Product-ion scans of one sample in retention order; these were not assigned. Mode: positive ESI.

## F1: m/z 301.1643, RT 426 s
240.2318 | 100; 283.0797 | 13; 283.2041 | 9; 284.0873 | 7; 251.0354 | 4; 255.2121 | 3; 117.0709 | 3

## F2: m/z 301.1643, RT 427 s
240.2823 | 100; 283.1661 | 63; 256.1439 | 41; 284.1447 | 24; 260.0815 | 12; 269.1193 | 11; 265.2211 | 9; 259.1116 | 9; 223.0630 | 8; 141.0647 | 7; 235.1856 | 6; 266.2018 | 5; 257.0834 | 5; 238.2436 | 5; 173.0825 | 5; 292.0734 | 4; 245.2428 | 4; 189.1204 | 4; 230.8392 | 4; 262.8735 | 4; 199.2034 | 3; 227.2525 | 3; 187.1678 | 3; 205.1720 | 3; 140.1345 | 3; 185.2304 | 3; 285.0721 | 3

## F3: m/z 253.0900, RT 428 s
235.1711 | 100; 211.0919 | 40; 217.1575 | 36; 195.0498 | 23; 193.1245 | 20; 177.1058 | 10; 209.1360 | 8; 197.1187 | 8; 139.1183 | 6; 236.0022 | 5; 175.2232 | 5; 127.1315 | 4; 167.1805 | 4; 124.9597 | 4; 69.0954 | 4; 178.1336 | 4; 141.1385 | 4; 181.1244 | 3; 169.0770 | 3; 179.2054 | 3

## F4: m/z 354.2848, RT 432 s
103.0433 | 100; 175.0427 | 78; 337.2141 | 35; 336.2465 | 18; 309.2923 | 9; 255.1593 | 3

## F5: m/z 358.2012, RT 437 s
313.1007 | 100; 295.2575 | 12; 341.2659 | 12; 340.1991 | 4

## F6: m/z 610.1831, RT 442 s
355.0697 | 100; 285.0096 | 29; 221.0841 | 28; 299.0617 | 19; 149.0448 | 16; 281.0511 | 15; 425.3264 | 12; 239.0948 | 11; 400.9846 | 11; 415.0367 | 10; 418.9961 | 7; 266.9992 | 5; 344.9758 | 4

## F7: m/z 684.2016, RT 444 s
359.0281 | 100; 341.0176 | 62; 355.0695 | 56; 221.0840 | 36; 149.0446 | 35; 225.0425 | 31; 429.0880 | 24; 285.0102 | 22; 299.0619 | 19; 239.0943 | 18; 281.0504 | 11; 418.9954 | 9; 400.9842 | 8; 223.0634 | 5; 167.0553 | 5; 475.0121 | 4; 342.9990 | 3

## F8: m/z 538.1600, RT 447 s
301.0583 | 100; 299.0615 | 89; 149.0447 | 86; 417.0340 | 78; 283.0481 | 75; 281.0510 | 64; 300.0621 | 43; 346.9734 | 33; 151.0414 | 31; 282.0511 | 29; 361.0260 | 19; 221.0838 | 17; 167.0553 | 16; 344.9758 | 15; 223.0649 | 13; 416.0378 | 12; 343.0172 | 11; 415.0367 | 11; 345.9750 | 10; 150.0433 | 9; 328.9611 | 8; 147.0654 | 8; 341.0174 | 7; 184.0723 | 6; 360.0278 | 6; 225.0456 | 6; 359.0261 | 6; 169.0511 | 5; 145.8915 | 4; 224.0639 | 4; 249.8761 | 4; 226.1774 | 4; 215.0658 | 4; 117.9038 | 3; 411.7574 | 3; 104.9317 | 3

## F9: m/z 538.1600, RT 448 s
521.0962 | 100; 505.0808 | 37; 282.9915 | 13; 520.1155 | 6; 282.0457 | 6; 280.9894 | 5

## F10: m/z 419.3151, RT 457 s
275.0378 | 100; 127.0225 | 52; 401.2327 | 33; 293.1515 | 26; 356.2026 | 16; 419.3093 | 14; 265.2756 | 13; 374.1318 | 11; 402.1555 | 10; 148.9724 | 9; 361.1391 | 8; 358.8827 | 6; 345.1775 | 6; 298.1463 | 6; 375.0211 | 6; 373.1444 | 5; 343.1596 | 5; 301.1528 | 5; 377.0655 | 5; 273.8723 | 4; 377.9730 | 4; 362.4371 | 4; 383.3445 | 4; 387.2132 | 4; 213.0890 | 3; 331.0152 | 3

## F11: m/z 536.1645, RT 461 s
299.0616 | 100; 281.0510 | 79; 149.0447 | 59; 415.0361 | 41; 344.9758 | 26; 359.0280 | 15; 167.0552 | 12; 221.0840 | 12; 341.0177 | 11; 223.0633 | 10; 326.9651 | 8; 239.0943 | 6; 147.0655 | 5; 225.0424 | 5; 184.0729 | 4

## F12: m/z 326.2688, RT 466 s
250.9378 | 100; 281.0285 | 45; 308.1988 | 44; 309.2668 | 23; 263.1929 | 12; 267.2794 | 9; 284.1032 | 8; 282.1302 | 8; 163.1377 | 7; 266.2055 | 7; 175.0546 | 6; 269.2905 | 5; 99.1209 | 4; 241.0052 | 4; 285.9071 | 4; 253.3141 | 4; 290.2665 | 4; 214.1953 | 3

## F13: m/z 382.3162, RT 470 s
103.0370 | 100; 175.0311 | 49; 337.2656 | 27; 364.3230 | 26; 319.2813 | 12; 365.2926 | 11; 323.3566 | 7; 347.2262 | 4; 340.4226 | 3; 324.8021 | 3

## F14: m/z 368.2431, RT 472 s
350.1927 | 100; 323.1759 | 88; 327.0295 | 44; 351.1870 | 35; 349.2966 | 27; 308.2440 | 20; 294.1628 | 17; 305.1227 | 16; 308.9882 | 14; 123.1028 | 13; 309.9027 | 12; 281.0151 | 12; 238.1262 | 11; 341.1484 | 10; 163.1641 | 10; 166.1078 | 9; 224.1339 | 7; 295.1751 | 6; 113.0271 | 6; 210.1811 | 6; 306.1474 | 6; 168.0680 | 6; 258.0689 | 6; 94.1262 | 5; 99.0699 | 5; 241.9431 | 5; 351.9001 | 5; 151.1380 | 5; 333.2650 | 5; 222.8303 | 4; 300.1192 | 4; 191.1559 | 4; 324.0852 | 4; 307.0075 | 4; 214.1040 | 4; 235.0089 | 4

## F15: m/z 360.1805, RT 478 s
323.3965 | 100; 326.6525 | 96; 225.9394 | 89; 154.0996 | 84; 313.0979 | 79

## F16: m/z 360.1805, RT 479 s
315.2203 | 100; 342.2783 | 35; 343.2356 | 32; 297.2980 | 30; 279.2054 | 10; 300.1360 | 6; 257.1529 | 6; 314.2722 | 6; 325.2423 | 6; 287.2794 | 6; 141.1199 | 5; 324.1501 | 5; 255.2248 | 5; 239.1090 | 5; 197.1365 | 5; 271.8958 | 4; 221.1710 | 4; 302.1789 | 4; 223.2525 | 4; 311.9027 | 4; 169.0980 | 4; 148.9676 | 4; 123.0840 | 3; 316.0268 | 3

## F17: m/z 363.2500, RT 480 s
246.9599 | 100; 99.1256 | 41; 345.1815 | 36; 265.1155 | 29; 148.9933 | 16; 300.1245 | 8; 303.2026 | 7; 305.0979 | 6; 346.2984 | 6; 318.2770 | 5; 233.1581 | 4; 327.0674 | 4; 280.9468 | 4; 320.9535 | 4; 287.7863 | 4; 331.1591 | 3

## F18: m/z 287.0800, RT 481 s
177.0574 | 100; 269.0587 | 73; 270.2528 | 31; 242.0471 | 28; 245.2649 | 21; 227.0741 | 17; 259.2393 | 9; 204.9874 | 8; 243.0783 | 7; 187.0084 | 6; 175.1046 | 6; 231.0892 | 5; 125.0201 | 5; 227.9139 | 4; 189.1306 | 4; 257.2831 | 4; 221.2491 | 4; 190.9455 | 4; 195.1280 | 3; 193.1014 | 3; 222.9709 | 3; 255.1783 | 3; 244.1845 | 3

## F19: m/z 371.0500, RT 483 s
259.1252 | 100; 329.0171 | 44; 355.0615 | 39; 128.9832 | 35; 241.0822 | 34; 147.0187 | 25; 353.1707 | 23; 268.3261 | 11; 326.2260 | 10; 195.0315 | 10; 311.0428 | 8; 294.9656 | 7; 354.1532 | 7; 313.1645 | 5; 329.8910 | 5; 111.0937 | 5; 283.1250 | 4; 352.3875 | 3

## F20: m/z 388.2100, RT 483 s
332.1337 | 100; 163.0751 | 31; 331.1303 | 21; 171.0792 | 6; 365.9264 | 6; 190.8456 | 6; 125.9109 | 6; 167.8304 | 6

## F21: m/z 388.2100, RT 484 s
343.1884 | 100; 332.1282 | 52; 325.2654 | 43; 163.0136 | 31; 371.2235 | 19; 331.1196 | 12; 370.2869 | 11; 342.2547 | 7; 329.3089 | 5; 225.2232 | 4; 285.2824 | 4; 267.1955 | 4; 307.2312 | 4; 309.3043 | 3

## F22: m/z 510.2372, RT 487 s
433.1536 | 100; 387.1932 | 68; 331.1304 | 60; 465.1797 | 51; 377.0912 | 25; 409.1176 | 18; 369.1827 | 10; 184.0731 | 5

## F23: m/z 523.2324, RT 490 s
465.2005 | 100; 505.2599 | 76; 504.2441 | 61; 478.3858 | 45; 506.0508 | 40; 477.7312 | 21; 479.4079 | 17; 463.2265 | 15; 460.3199 | 14; 448.4386 | 13; 480.9520 | 12; 486.8890 | 10; 447.2603 | 9; 200.1966 | 9; 281.1251 | 9; 464.4444 | 9; 514.1196 | 8; 482.3771 | 8; 341.2545 | 8; 329.0988 | 8; 398.4535 | 7; 462.2898 | 7; 480.2021 | 7; 449.3216 | 7; 285.1369 | 7; 325.2783 | 7; 438.7049 | 7; 436.3233 | 6; 412.9112 | 6; 434.4274 | 6; 393.3601 | 6; 155.1287 | 6; 203.1468 | 6; 123.0415 | 6; 422.0617 | 6; 452.4453 | 6

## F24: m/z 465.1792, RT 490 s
331.1303 | 100; 433.1535 | 36; 377.0911 | 36; 387.1931 | 19; 117.0099 | 16; 181.0257 | 12; 175.0153 | 11; 321.0285 | 11; 369.1825 | 11; 147.0205 | 7; 275.0677 | 7; 231.0773 | 7; 313.1194 | 6; 213.0520 | 6; 259.0125 | 4; 447.1681 | 4; 165.0308 | 3; 227.0469 | 3

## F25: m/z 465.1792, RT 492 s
433.0871 | 100; 387.1530 | 65; 409.1027 | 26; 448.1069 | 8; 258.9409 | 7; 447.3104 | 5; 434.0552 | 4; 331.0813 | 4; 377.2097 | 3

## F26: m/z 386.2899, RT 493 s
331.1837 | 100; 341.1025 | 55; 323.2350 | 17; 368.2403 | 16; 369.2142 | 10; 183.1490 | 7; 327.3151 | 6; 305.1713 | 6; 85.0079 | 5; 255.2308 | 4; 165.1935 | 4; 281.1215 | 4; 201.0439 | 3; 332.0621 | 3; 328.0359 | 3

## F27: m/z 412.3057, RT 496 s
367.2508 | 100; 191.1499 | 58; 394.2003 | 30; 349.1726 | 26; 215.2325 | 24; 395.3737 | 23; 209.2000 | 21; 353.1870 | 19; 145.0245 | 19; 233.1873 | 19; 103.1048 | 18; 135.1443 | 18; 251.1932 | 14; 175.1526 | 12; 95.0931 | 12; 85.0862 | 11; 293.2193 | 9; 350.2332 | 9; 109.1315 | 9; 227.1084 | 8; 377.1318 | 8; 380.2304 | 7; 354.1436 | 6; 335.3230 | 6; 143.9954 | 6; 212.9885 | 6; 189.1332 | 6; 205.1593 | 5; 149.1794 | 5; 163.0602 | 5; 337.2574 | 5; 352.2114 | 4; 173.1538 | 4; 157.0135 | 4; 289.2225 | 4; 125.0148 | 4

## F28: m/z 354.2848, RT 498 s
103.0179 | 100; 175.0594 | 69; 337.1982 | 38; 336.3421 | 11; 309.0937 | 8; 291.1528 | 5

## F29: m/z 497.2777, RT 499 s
111.0366 | 100; 479.3254 | 70; 441.1605 | 37; 401.2285 | 30; 465.3174 | 29; 419.3051 | 26; 480.1758 | 18; 371.2628 | 14; 452.3461 | 14; 437.1844 | 10; 195.0789 | 10; 421.0125 | 10; 439.2167 | 8; 440.2779 | 8; 442.2288 | 8; 443.2669 | 7; 453.1706 | 7; 447.2571 | 7; 461.3109 | 7; 249.0450 | 7; 455.9461 | 7; 462.0182 | 6; 282.3246 | 5; 396.4695 | 5; 209.1889 | 5; 311.1368 | 5; 398.2802 | 4; 397.2653 | 4; 377.7693 | 4; 325.1790 | 4; 265.2565 | 4; 449.3772 | 4; 416.2097 | 4; 355.1852 | 4; 309.1904 | 3; 141.1454 | 3

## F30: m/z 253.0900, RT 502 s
235.1286 | 100; 210.9821 | 34; 217.2014 | 26; 195.0244 | 18; 193.0999 | 18; 197.1336 | 11; 207.2398 | 9; 169.0594 | 6; 171.1078 | 6; 161.1701 | 5; 175.0303 | 5; 111.0745 | 5; 123.1358 | 4; 177.1219 | 4; 221.0526 | 4; 143.1008 | 4; 236.1118 | 3

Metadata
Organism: Mus musculus
Mass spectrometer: LTQ Orbitrap Velos
Time: 1 days
Material: lung
Method: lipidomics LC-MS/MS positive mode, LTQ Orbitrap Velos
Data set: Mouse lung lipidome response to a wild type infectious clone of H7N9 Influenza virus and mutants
